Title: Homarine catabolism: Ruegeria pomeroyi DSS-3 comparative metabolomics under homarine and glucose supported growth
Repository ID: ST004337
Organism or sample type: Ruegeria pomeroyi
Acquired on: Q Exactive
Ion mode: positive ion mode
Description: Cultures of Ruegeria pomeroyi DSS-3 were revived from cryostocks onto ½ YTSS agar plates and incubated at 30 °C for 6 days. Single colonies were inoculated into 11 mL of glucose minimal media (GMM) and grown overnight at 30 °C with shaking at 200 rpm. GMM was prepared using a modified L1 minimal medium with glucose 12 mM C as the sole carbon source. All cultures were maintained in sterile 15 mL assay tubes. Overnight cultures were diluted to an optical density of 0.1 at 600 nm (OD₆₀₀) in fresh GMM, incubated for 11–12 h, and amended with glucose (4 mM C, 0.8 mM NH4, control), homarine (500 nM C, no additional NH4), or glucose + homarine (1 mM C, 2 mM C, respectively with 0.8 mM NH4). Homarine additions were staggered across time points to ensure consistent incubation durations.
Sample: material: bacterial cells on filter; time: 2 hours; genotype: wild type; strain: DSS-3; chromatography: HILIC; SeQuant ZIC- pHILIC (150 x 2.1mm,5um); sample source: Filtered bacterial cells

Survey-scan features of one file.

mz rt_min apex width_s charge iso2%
60.0582 24.89 7.9e4 6 - -
241.1546 24.89 4.2e4 53 - -
123.0074 24.89 2.9e4 8 - -
112.1124 24.89 2.3e4 8 - -
171.1380 24.89 2.1e4 6 - -
71.0499 24.89 2.0e4 8 - -
148.0606 24.89 1.8e4 8 - -
183.0781 24.91 5.4e4 37 - -
273.9599 24.91 2.4e4 13 - -
105.0451 24.91 1.9e4 4 - -
188.9416 24.91 1.6e4 8 - -
127.0751 24.92 2.4e4 15 - -
124.0439 24.94 6.1e4 9 - -
260.9122 24.94 4.9e4 12 - -
218.8955 24.94 3.5e4 26 - -
165.0510 24.94 1.7e4 4 - -
123.0919 24.97 1.7e5 5 - -
141.0772 24.97 1.6e5 4 - -
159.0765 24.97 1.5e5 6 - -
82.0658 24.97 1.4e5 4 - -
161.0921 24.97 9.1e4 5 - -
113.9640 24.97 7.6e4 4 - -
